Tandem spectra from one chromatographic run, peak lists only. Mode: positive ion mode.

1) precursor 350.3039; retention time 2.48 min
71.088:1 81.070:1 89.060:8 95.088:1 109.099:2 111.115:1 113.057:1 117.074:1 121.102:2 133.085:3 133.097:1 151.095:26 249.184:1 271.934:1 333.288:14 350.307:100

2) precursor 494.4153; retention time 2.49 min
69.073:3 137.128:2 145.099:2 159.117:5 199.143:2 207.175:2 213.124:2 213.168:2 217.200:3 219.179:4 221.186:3 225.200:2 259.243:3 261.254:2 279.213:3 279.234:6 321.212:4 325.254:3 329.247:8 347.283:3 357.266:2 361.283:5 361.324:8 365.275:3 375.328:4 415.380:2 417.368:10 417.393:2 423.356:14 431.385:6 435.289:3 441.373:37 459.382:47 476.191:2 477.393:100 494.417:30

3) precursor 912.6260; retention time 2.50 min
133.085:1 309.279:17 895.589:12 912.622:100

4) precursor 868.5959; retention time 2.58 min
133.086:1 309.279:23 353.303:1 584.254:1 637.301:1 851.569:14 868.597:100

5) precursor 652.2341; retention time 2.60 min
184.081:7 307.262:9 497.222:9 579.228:12 592.468:16 635.276:100 637.317:7 643.434:26

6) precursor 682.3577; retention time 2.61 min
283.109:1 295.260:5 311.294:1 393.090:3 505.164:1 506.295:1 525.174:1 525.187:1 562.310:1 578.189:1 581.245:12 621.191:1 622.149:1 622.191:11 622.343:20 637.269:2 637.306:15 640.203:5 652.310:1 652.335:1 659.283:7 660.275:1 665.493:1 673.952:4 682.360:100

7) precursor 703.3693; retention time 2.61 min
184.073:2 643.311:100 644.293:1 645.309:1 661.322:57 662.297:20 679.328:1 703.372:5

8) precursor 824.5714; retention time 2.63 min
133.086:1 155.069:1 309.279:30 353.304:1 659.292:3 807.544:16 824.570:100

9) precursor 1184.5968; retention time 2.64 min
119.085:3 263.128:1 307.118:2 397.202:5 411.180:3 531.273:100 546.345:1 547.353:1 548.298:12 637.305:5 654.332:2 1184.595:43

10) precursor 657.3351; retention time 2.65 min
337.025:1 338.028:1 339.028:1 395.089:2 472.123:1 525.180:2 526.188:2 527.184:5 528.189:6 581.243:7 582.244:6 583.248:12 584.252:33 616.177:9 637.303:16 638.306:15 639.306:5 640.313:100 648.796:1 654.327:1 655.333:1 657.326:28

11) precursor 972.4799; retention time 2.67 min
525.181:2 581.243:15 637.303:100 638.308:5 654.330:30 972.482:24

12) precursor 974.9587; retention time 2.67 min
337.290:1 525.179:2 581.242:15 582.243:2 583.247:2 637.303:100 638.306:15 639.312:10 640.316:6 641.313:2 643.310:1 644.313:2 654.330:18 655.332:4 656.336:2 659.285:65 660.293:3 662.328:1 966.449:5 974.960:81

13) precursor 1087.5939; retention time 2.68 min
451.302:100 583.243:1 659.284:31 1087.595:82

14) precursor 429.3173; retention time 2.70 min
60.084:4 61.033:4 69.036:12 81.036:3 83.052:5 83.090:5 85.030:50 86.032:4 97.105:7 121.103:6 123.119:5 129.055:19 135.115:4 144.100:5 147.067:19 247.244:8 265.254:17 295.195:78 309.055:4 309.212:91 310.216:8 313.207:24 327.209:12 327.226:11 369.199:4 369.228:27 370.298:23 387.231:4 387.263:10 411.311:95 412.178:6 429.320:100

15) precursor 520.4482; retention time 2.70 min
67.056:2 81.072:3 95.088:2 121.104:3 147.020:2 149.131:2 163.151:3 171.119:3 189.168:2 195.136:2 205.158:3 223.169:4 227.176:2 235.172:2 239.161:17 240.166:6 251.201:18 279.234:14 303.228:5 304.230:5 315.268:2 321.026:4 333.280:3 369.287:3 377.095:19 391.272:2 433.153:6 439.394:2 449.388:3 457.397:3 467.386:15 478.195:8 485.395:22 503.228:11 503.242:4 503.408:100

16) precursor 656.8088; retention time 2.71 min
337.023:3 338.029:2 339.029:2 393.085:2 394.087:2 395.090:2 469.120:1 470.121:1 471.124:2 525.180:5 526.183:4 527.186:10 581.240:15 582.250:10 583.247:41 584.252:1 616.176:1 637.300:41 638.311:3 639.310:100 640.312:5 648.300:2 654.335:5 656.813:12

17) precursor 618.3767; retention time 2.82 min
88.112:51 119.085:2 338.238:2 339.250:2 500.147:3 531.275:6 545.159:2 557.169:3 558.168:4 559.167:34 618.376:100

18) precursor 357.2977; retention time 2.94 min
59.063:7 88.115:27 152.151:4 160.073:12 174.181:4 210.090:18 227.118:24 240.097:10 247.244:35 252.970:5 255.092:23 255.114:100 265.254:16 283.260:5 297.105:5 297.125:75 315.130:23 315.146:6 316.021:6 339.295:23 340.320:29

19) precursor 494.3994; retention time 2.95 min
133.090:2 237.161:1 239.140:2 253.045:1 283.262:100 309.121:2 329.253:1 395.353:2 441.371:6 459.356:1 459.391:3 477.384:34 494.398:54

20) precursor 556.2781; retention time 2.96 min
107.051:5 133.068:1 147.080:1 159.080:22 175.015:9 185.093:3 223.064:4 224.065:2 231.078:11 253.118:9 297.241:1 355.081:7 357.064:10 371.100:2 373.095:7 373.108:1 483.171:1 483.204:9 503.437:2 537.524:2 539.154:2 539.255:100 539.416:2 556.270:24

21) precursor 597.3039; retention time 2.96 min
59.063:14 281.248:2 309.284:6 403.217:8 455.137:9 510.382:4 537.280:36 539.403:6 544.486:5 562.480:10 562.501:10 579.402:3 580.503:5 597.309:100

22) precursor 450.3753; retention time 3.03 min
59.064:4 217.109:3 283.264:100 433.157:3 433.202:23 433.333:8 433.353:20 450.370:11

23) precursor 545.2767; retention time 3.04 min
144.943:3 165.030:2 183.042:24 229.005:31 265.174:3 295.227:3 321.237:12 361.094:3 379.103:3 435.166:100 485.275:2 528.416:1 545.280:41

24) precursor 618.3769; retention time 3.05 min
88.113:51 119.084:3 184.076:3 499.146:3 499.172:3 500.150:8 531.274:8 557.174:3 558.133:3 558.170:8 558.196:5 559.167:53 616.175:7 616.197:2 618.380:100

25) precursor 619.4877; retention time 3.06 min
88.113:5 89.116:1 119.087:1 263.123:1 339.255:9 531.266:1 531.281:2 559.169:1 560.152:1 560.171:1 616.194:1 619.491:100

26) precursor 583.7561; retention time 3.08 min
209.105:4 210.117:3 219.169:6 225.099:3 237.105:5 239.119:3 251.116:4 269.130:7 271.144:3 279.109:4 283.104:3 285.119:5 286.118:3 297.123:100 298.125:9 299.140:24 505.214:5 509.215:3 523.232:5 524.226:4 565.219:3 565.261:3 581.401:3 583.760:24

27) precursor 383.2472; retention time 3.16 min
323.226:100 324.228:3 341.235:23 383.252:15

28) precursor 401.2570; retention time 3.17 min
109.101:5 226.072:10 241.102:14 255.105:36 283.095:8 283.107:31 323.223:100 341.233:13 341.246:8 383.304:13

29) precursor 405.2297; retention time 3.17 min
323.223:32 341.231:12 345.220:20 364.250:6 387.380:5 405.230:100

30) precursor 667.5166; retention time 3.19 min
309.211:16 323.082:1 323.107:2 323.226:60 327.223:4 341.072:1 341.237:17 359.248:1 367.278:1 382.266:1 383.242:7 401.256:1 605.228:4 607.365:1 607.496:68 625.508:5 649.520:1 667.517:100

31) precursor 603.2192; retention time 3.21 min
166.027:3 203.135:2 219.177:4 220.175:5 263.114:2 291.110:39 291.168:2 307.102:2 309.120:3 317.176:3 323.268:5 335.092:5 335.109:6 384.186:4 385.192:4 435.165:3 439.181:3 439.209:1 481.220:5 483.204:7 484.374:2 499.211:7 543.232:2 543.347:2 543.369:12 559.208:5 559.230:3 559.248:3 561.386:1 603.219:100

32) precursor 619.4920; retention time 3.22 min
337.236:2 339.250:7 446.812:1 557.144:3 558.152:1 559.362:3 560.170:3 602.470:1 616.185:1 617.802:1 619.487:100

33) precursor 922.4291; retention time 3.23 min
521.135:4 550.171:1 579.144:1 594.173:10 612.174:1 637.173:1 638.157:60 656.168:30 922.426:100

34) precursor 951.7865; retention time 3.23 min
309.210:3 323.223:9 341.237:3 383.236:1 553.253:1 607.238:2 607.493:24 625.505:1 667.513:100 685.530:3 891.711:2 891.763:13 951.786:26

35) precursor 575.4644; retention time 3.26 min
59.062:2 290.216:1 291.293:2 403.369:3 443.244:7 471.345:3 557.453:3 557.467:8 558.450:9 575.465:100

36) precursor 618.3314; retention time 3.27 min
338.237:2 391.288:2 454.175:4 497.187:5 498.158:2 499.157:2 500.155:6 557.165:3 558.172:3 558.228:2 559.169:45 601.286:2 618.323:100

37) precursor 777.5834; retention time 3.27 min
366.118:1 367.282:64 433.290:100 616.175:3 777.582:17

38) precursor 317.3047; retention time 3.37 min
57.078:7 71.089:7 93.054:4 98.979:4 152.057:3 169.076:5 197.077:4 197.089:14 198.081:8 199.088:6 211.089:6 211.100:6 212.091:6 212.101:12 215.946:8 227.115:8 227.128:6 229.094:6 237.108:6 239.114:9 240.101:4 240.127:7 241.096:20 242.103:7 255.113:27 256.963:65 269.130:5 271.143:13 274.972:14 283.109:34 284.120:9 286.115:7 287.130:7 299.138:100 300.110:5 300.136:45

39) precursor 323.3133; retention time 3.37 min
71.954:1 98.976:1 104.991:2 116.982:1 251.131:1 262.981:4 305.294:1 323.313:100

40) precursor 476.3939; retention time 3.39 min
295.109:1 309.278:100 416.279:1 441.320:1 459.367:28 476.391:26

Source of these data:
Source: Homo sapiens
Clinical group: Coats disease
Dataset: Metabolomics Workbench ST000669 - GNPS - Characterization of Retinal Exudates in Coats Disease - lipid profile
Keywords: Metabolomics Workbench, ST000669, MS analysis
